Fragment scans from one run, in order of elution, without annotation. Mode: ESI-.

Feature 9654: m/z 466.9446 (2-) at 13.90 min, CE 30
73.081 (7); 73.859 (7); 87.044 (13); 87.700 (6); 88.690 (6); 131.907 (7); 161.647 (7); 165.345 (8); 210.332 (100); 210.345 (18); 224.725 (7); 302.592 (19); 381.161 (8); 416.777 (7); 423.421 (72); 426.690 (7); 437.436 (41); 537.065 (7)

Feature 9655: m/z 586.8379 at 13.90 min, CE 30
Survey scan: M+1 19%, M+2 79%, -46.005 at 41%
100.933 (100); 124.991 (72); 306.377 (80); 482.426 (90)

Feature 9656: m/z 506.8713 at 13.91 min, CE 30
66.080 (82); 67.922 (86); 90.013 (100); 117.982 (78); 128.990 (89); 253.118 (82)

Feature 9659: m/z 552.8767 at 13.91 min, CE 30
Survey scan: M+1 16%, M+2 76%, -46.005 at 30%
51.964 (19); 72.067 (17); 81.036 (15); 93.101 (19); 130.125 (19); 143.842 (20); 198.806 (17); 212.767 (100); 228.935 (20); 376.665 (19); 455.355 (20); 537.471 (23)

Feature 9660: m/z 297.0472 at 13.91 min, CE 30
52.070 (5); 57.942 (5); 58.090 (6); 75.035 (5); 149.009 (11); 169.206 (5); 232.925 (7); 258.963 (6); 264.984 (21); 281.016 (32); 287.806 (6); 297.047 (100)

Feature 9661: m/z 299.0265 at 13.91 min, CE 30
56.893 (11); 106.901 (13); 282.995 (93); 299.027 (100)

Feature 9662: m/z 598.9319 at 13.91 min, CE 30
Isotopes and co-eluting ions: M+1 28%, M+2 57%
57.014 (82); 62.080 (65); 64.092 (67); 68.900 (72); 105.045 (86); 131.829 (100); 244.918 (68); 285.725 (91); 429.278 (78)

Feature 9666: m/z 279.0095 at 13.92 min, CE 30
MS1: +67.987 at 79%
58.034 (5); 61.068 (5); 128.009 (100); 148.892 (5); 228.046 (4); 232.924 (8)

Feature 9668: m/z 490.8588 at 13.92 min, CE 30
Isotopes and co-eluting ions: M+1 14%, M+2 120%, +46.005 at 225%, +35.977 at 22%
55.972 (84); 55.988 (66); 73.944 (85); 107.081 (76); 195.050 (100); 307.918 (80); 393.023 (85); 440.294 (74)

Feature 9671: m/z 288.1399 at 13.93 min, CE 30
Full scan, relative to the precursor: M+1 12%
90.056 (13); 116.927 (19); 159.982 (27); 165.187 (13); 188.094 (15); 199.864 (14); 202.029 (21); 245.085 (100)

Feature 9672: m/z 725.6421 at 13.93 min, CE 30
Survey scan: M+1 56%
54.071 (92); 58.944 (89); 80.023 (100); 102.133 (86); 117.909 (83); 170.854 (89); 416.078 (98)

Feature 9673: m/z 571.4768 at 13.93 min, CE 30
61.987 (100); 98.988 (67); 137.060 (83); 143.991 (69); 150.837 (82); 152.049 (70); 166.931 (63); 273.977 (92); 403.271 (92); 425.729 (87); 512.830 (89)

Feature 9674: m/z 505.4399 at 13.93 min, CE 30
124.102 (73); 241.886 (100); 326.375 (81); 428.052 (88)

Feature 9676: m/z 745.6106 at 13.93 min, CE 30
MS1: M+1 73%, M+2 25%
59.910 (14); 77.966 (13); 82.031 (17); 189.042 (15); 205.921 (14); 210.863 (100); 210.876 (77); 277.921 (16); 432.867 (14)

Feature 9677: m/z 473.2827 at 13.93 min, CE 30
111.901 (5); 153.135 (6); 185.962 (6); 225.090 (6); 276.243 (5); 383.056 (6); 473.282 (100)

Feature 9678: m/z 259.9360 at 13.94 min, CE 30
70.883 (6); 72.104 (6); 77.987 (7); 127.009 (7); 201.026 (7); 232.207 (6); 244.922 (6); 257.911 (6); 259.936 (100)

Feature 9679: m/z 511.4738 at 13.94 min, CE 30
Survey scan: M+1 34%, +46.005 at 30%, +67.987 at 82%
78.013 (22); 91.021 (49); 108.855 (25); 114.003 (24); 214.864 (51); 214.875 (96); 332.044 (25); 495.422 (53); 511.473 (100)

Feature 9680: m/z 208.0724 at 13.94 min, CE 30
138.038 (6); 149.009 (8); 166.061 (100); 180.965 (7); 208.072 (9)

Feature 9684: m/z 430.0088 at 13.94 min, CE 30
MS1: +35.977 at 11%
67.989 (9); 75.974 (10); 92.108 (9); 128.009 (100); 175.146 (9); 194.778 (12); 247.949 (15); 343.985 (10); 360.960 (11)

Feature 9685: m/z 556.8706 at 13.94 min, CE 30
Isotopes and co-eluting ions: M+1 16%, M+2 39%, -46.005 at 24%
62.988 (59); 89.033 (68); 93.017 (100); 134.859 (66); 197.984 (59); 212.051 (66); 213.084 (60); 320.766 (75); 358.017 (63); 454.763 (75)

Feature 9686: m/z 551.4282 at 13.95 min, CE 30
59.013 (100); 81.998 (25); 129.133 (26); 131.985 (28); 151.157 (26); 172.085 (25); 182.923 (31); 237.084 (31); 248.311 (33); 271.115 (32); 292.055 (32); 298.732 (37); 451.334 (31); 523.638 (30)

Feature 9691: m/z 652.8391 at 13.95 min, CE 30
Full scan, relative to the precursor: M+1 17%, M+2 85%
57.036 (30); 89.976 (28); 100.932 (65); 109.019 (28); 115.920 (100); 131.846 (32); 141.001 (29); 158.975 (39); 378.239 (42); 409.283 (33)

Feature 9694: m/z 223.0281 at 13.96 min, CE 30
103.998 (1); 223.028 (100)

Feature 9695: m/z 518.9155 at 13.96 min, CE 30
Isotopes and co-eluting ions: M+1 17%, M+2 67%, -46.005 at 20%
120.159 (100); 147.892 (79); 158.988 (80); 234.964 (93); 281.158 (85); 328.290 (90)

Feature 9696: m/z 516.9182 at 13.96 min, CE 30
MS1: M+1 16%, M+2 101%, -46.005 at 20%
60.067 (85); 62.003 (98); 70.898 (79); 114.865 (87); 155.079 (84); 155.117 (79); 315.913 (78); 327.782 (87); 328.066 (100); 356.651 (80)

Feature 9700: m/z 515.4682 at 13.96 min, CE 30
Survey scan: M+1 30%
55.931 (14); 57.077 (12); 144.086 (14); 212.835 (100); 278.142 (18); 346.274 (16); 422.862 (16); 453.000 (14); 476.374 (15)

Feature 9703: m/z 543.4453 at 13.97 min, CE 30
128.977 (85); 209.913 (71); 244.970 (76); 284.351 (84); 311.804 (77); 421.674 (83); 503.135 (94); 529.147 (100)

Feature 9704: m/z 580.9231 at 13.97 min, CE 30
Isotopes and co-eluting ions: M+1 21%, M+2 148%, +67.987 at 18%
50.804 (21); 61.485 (28); 64.733 (23); 70.447 (27); 74.651 (29); 104.533 (25); 139.772 (23); 144.998 (22); 156.762 (25); 185.467 (26); 214.563 (100); 222.316 (26); 292.091 (25); 298.403 (30); 302.607 (34)

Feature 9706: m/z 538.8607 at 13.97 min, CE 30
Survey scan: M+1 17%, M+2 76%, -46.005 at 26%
59.013 (100); 75.091 (55); 91.021 (54); 198.144 (66); 390.823 (61); 530.622 (65)

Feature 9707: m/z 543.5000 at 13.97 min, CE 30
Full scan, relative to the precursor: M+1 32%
56.051 (7); 95.120 (9); 121.043 (10); 210.994 (100); 311.219 (7); 493.369 (8)

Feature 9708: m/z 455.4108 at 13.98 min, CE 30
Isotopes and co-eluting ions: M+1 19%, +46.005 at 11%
59.013 (8); 165.076 (8); 392.362 (8); 455.409 (100)

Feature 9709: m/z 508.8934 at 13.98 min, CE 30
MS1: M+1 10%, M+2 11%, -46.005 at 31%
59.013 (100); 73.040 (13); 74.960 (13); 81.082 (13); 81.979 (15); 91.021 (15); 154.810 (15); 163.936 (14); 202.765 (14); 230.139 (14); 235.981 (12); 307.923 (13); 365.256 (15); 479.483 (33)

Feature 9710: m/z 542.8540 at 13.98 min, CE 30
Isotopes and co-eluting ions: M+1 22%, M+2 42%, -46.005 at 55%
75.992 (76); 107.042 (69); 153.067 (79); 214.977 (100); 341.024 (93)

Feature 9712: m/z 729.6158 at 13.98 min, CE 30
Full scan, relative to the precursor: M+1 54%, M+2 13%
65.891 (82); 89.904 (96); 120.838 (86); 231.252 (84); 378.896 (83); 389.739 (89); 603.948 (100)

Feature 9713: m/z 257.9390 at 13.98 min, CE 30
128.009 (13); 171.956 (2); 255.869 (2); 257.939 (100)

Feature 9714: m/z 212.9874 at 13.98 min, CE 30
58.050 (4); 80.055 (4); 80.894 (4); 86.070 (4); 112.985 (12); 118.923 (46); 128.009 (100); 129.843 (4); 152.985 (8); 161.099 (4); 168.989 (40); 169.086 (5); 204.179 (5); 211.146 (51)

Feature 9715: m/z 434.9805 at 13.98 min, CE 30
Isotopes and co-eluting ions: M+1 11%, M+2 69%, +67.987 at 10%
210.255 (100); 213.907 (7); 227.160 (6); 340.090 (5)

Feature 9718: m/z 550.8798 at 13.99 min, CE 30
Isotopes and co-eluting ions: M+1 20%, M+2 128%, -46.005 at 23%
62.893 (90); 98.009 (74); 333.198 (100); 381.825 (99)

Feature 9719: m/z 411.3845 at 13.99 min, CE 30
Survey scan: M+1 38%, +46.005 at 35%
59.013 (23); 63.921 (7); 95.885 (7); 112.985 (8); 136.872 (7); 189.850 (7); 200.200 (8); 210.814 (33); 210.826 (65); 309.741 (8); 381.375 (14); 411.384 (100)

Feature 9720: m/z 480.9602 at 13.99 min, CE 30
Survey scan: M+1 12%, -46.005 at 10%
59.013 (100); 68.041 (5); 119.079 (5); 173.173 (5); 190.784 (5); 344.876 (6); 410.991 (5); 451.452 (30)

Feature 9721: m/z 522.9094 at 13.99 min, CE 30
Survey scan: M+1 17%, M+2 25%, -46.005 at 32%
59.013 (100); 71.021 (35); 93.903 (33); 99.972 (28); 132.130 (33); 195.807 (39); 323.358 (31); 328.839 (35); 365.021 (38)

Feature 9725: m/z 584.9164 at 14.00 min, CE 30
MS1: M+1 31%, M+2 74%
77.099 (57); 93.016 (88); 115.919 (100); 166.948 (65); 237.783 (59); 254.156 (71); 282.106 (70); 297.984 (60); 352.769 (61); 474.474 (64); 530.693 (60); 579.740 (55)

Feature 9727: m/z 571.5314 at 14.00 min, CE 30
57.975 (16); 73.008 (12); 119.944 (12); 119.991 (13); 127.840 (12); 128.130 (13); 141.132 (13); 194.230 (12); 211.896 (100); 211.908 (19); 447.321 (13); 495.558 (14)

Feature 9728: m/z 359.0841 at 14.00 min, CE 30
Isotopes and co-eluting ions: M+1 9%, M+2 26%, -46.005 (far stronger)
61.949 (29); 91.021 (100); 91.946 (32); 181.823 (27); 271.132 (30); 273.892 (31)

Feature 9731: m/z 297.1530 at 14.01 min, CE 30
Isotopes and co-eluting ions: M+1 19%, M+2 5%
96.856 (2); 128.126 (1); 149.009 (5); 246.122 (1); 264.984 (3); 281.016 (8); 297.153 (100)

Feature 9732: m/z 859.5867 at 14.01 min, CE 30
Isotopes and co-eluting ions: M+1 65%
91.101 (12); 100.003 (11); 100.933 (76); 104.067 (12); 112.843 (11); 115.920 (100); 147.067 (12); 158.975 (73); 213.882 (16); 213.894 (61); 217.941 (11); 491.181 (13); 617.823 (14); 753.038 (16)

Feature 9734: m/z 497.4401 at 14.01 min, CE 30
59.013 (18); 72.995 (15); 85.864 (18); 91.021 (55); 94.957 (16); 115.022 (14); 200.798 (16); 310.977 (18); 452.317 (19); 481.407 (100); 489.152 (20)

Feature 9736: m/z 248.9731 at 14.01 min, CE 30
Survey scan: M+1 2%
112.985 (1); 248.973 (100)

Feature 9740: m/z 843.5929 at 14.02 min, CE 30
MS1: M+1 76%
94.116 (15); 96.956 (14); 100.932 (63); 115.920 (100); 158.975 (77); 301.006 (16); 487.741 (15); 604.251 (15); 665.236 (15); 776.143 (16); 816.576 (15)

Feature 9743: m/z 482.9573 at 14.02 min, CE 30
59.013 (82); 92.021 (17); 95.064 (18); 195.019 (17); 212.132 (65); 212.144 (100); 215.142 (20); 248.072 (21); 452.453 (22)

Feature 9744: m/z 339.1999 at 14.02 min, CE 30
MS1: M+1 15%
74.698 (3); 75.855 (3); 88.857 (3); 91.285 (3); 92.646 (3); 97.329 (3); 108.057 (3); 132.572 (3); 156.257 (3); 302.591 (10); 302.613 (5); 339.200 (100)

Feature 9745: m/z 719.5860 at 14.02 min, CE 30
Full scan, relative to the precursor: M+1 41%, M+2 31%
53.995 (93); 81.115 (93); 83.004 (89); 115.920 (91); 122.888 (92); 604.086 (97); 698.716 (100)

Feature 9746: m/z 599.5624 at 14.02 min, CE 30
76.004 (87); 76.930 (87); 233.897 (100); 284.023 (95)

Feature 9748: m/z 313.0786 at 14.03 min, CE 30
74.990 (5); 91.021 (100); 93.000 (3); 210.244 (14); 297.048 (4)

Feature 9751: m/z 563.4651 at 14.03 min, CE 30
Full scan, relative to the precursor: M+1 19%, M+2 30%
130.870 (10); 166.923 (11); 180.100 (11); 211.240 (36); 211.253 (100); 352.253 (14); 434.927 (14); 547.540 (12)

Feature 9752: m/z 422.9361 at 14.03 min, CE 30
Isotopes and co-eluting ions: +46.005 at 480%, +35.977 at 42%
113.017 (63); 211.048 (69); 238.847 (66); 296.934 (100); 312.172 (79); 396.422 (84)

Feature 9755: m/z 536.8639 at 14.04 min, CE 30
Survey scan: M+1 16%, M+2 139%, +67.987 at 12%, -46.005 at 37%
57.990 (5); 59.013 (13); 75.060 (6); 91.021 (7); 104.865 (5); 210.243 (20); 210.254 (100); 212.262 (5); 526.453 (7)

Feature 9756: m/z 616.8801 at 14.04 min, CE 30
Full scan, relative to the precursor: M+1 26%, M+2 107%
57.936 (8); 60.072 (8); 61.977 (10); 100.871 (7); 100.932 (8); 106.987 (6); 107.133 (7); 149.935 (8); 149.991 (7); 210.811 (100); 212.097 (8); 242.203 (9); 315.998 (8); 353.268 (7); 379.967 (9); 433.229 (8); 456.240 (9); 456.736 (8)

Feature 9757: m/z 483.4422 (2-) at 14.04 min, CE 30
91.021 (6); 113.811 (5); 210.783 (44); 210.796 (9); 222.945 (5); 277.173 (5); 302.590 (10); 302.608 (9); 313.542 (5); 321.366 (5); 368.867 (5); 378.505 (5); 379.845 (4); 421.269 (5); 483.441 (100); 574.961 (5); 704.963 (4); 788.773 (5)

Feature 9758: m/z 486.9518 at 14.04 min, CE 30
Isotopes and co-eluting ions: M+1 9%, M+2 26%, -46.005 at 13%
99.890 (81); 102.102 (81); 138.819 (100); 162.199 (89); 354.037 (93)

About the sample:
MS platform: Thermo Q Exactive HF-X Orbitrap
Method: reversed phase C30, polarity switching
Run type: pooled QC
Sample: sec fraction: QC Pool; sample source: Plasma VLDL Fraction; material: Blood (plasma)
Title: Lipidomics characterization from plasma VLDL fractions isolated from human PNPLA3 wild type and human PNPLA3(I148M) knock in mice.
